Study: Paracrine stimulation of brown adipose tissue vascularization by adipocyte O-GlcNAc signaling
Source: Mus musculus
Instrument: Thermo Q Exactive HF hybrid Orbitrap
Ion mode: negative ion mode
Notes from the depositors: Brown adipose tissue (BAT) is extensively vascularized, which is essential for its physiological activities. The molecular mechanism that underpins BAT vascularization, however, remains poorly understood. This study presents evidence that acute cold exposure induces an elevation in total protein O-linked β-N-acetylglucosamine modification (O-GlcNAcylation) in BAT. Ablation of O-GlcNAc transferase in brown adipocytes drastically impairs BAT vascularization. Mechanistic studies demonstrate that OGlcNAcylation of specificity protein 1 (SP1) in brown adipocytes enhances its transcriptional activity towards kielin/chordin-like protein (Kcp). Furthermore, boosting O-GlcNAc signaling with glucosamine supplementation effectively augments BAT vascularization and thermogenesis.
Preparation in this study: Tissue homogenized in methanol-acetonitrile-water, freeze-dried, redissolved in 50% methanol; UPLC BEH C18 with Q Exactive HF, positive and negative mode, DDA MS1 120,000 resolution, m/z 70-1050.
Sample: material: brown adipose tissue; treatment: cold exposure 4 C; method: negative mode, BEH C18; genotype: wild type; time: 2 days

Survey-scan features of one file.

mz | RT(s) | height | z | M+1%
255.0886 | 268 | 1.7e5 | 1 | 14
146.9615 | 268 | 5.6e4 | - | -
126.9051 | 268 | 5.4e4 | - | -
294.1505 | 269 | 3.6e4 | 1 | 17
143.0714 | 269 | 2.3e4 | - | -
75.0087 | 270 | 1.0e5 | - | -
101.0244 | 270 | 9.6e4 | - | -
103.0401 | 270 | 6.1e4 | - | -
184.0979 | 270 | 3.8e4 | 1 | 9
116.9286 | 270 | 3.1e4 | - | -
154.0511 | 270 | 3.0e4 | - | -
179.0561 | 270 | 1.6e4 | - | -
99.0087 | 270 | 1.4e4 | - | -
289.1191 | 271 | 1.7e4 | - | -
329.1063 | 272 | 3.7e4 | 1 | 16
129.9759 | 273 | 1.0e5 | - | -
260.0925 | 273 | 2.2e4 | - | -
243.1712 | 274 | 4.7e4 | 1 | 17
436.1108 | 274 | 2.2e4 | - | -
250.1083 | 275 | 1.7e5 | 1 | 13
259.1383 | 275 | 6.6e4 | - | -
145.0507 | 275 | 1.6e4 | - | -
417.1189 | 277 | 1.5e4 | 1 | 23
101.0244 | 277 | 8.8e4 | - | -
130.9923 | 277 | 7.5e4 | - | -
102.9568 | 277 | 4.5e4 | - | -
290.1718 | 277 | 1.7e4 | - | -
307.1621 | 277 | 1.7e4 | - | -
171.1028 | 278 | 6.3e4 | - | -
150.0561 | 278 | 2.4e4 | - | -
145.0507 | 278 | 1.8e4 | - | -
101.0244 | 279 | 9.2e4 | - | -
99.0087 | 279 | 1.3e4 | - | -
194.0459 | 279 | 9.8e4 | 1 | 10
129.9759 | 280 | 1.1e5 | - | -
130.9923 | 280 | 7.6e4 | - | -
124.0074 | 280 | 3.9e4 | - | -
112.9857 | 280 | 2.4e5 | - | -
99.9258 | 280 | 3.0e4 | - | -
212.1292 | 280 | 2.6e4 | - | -
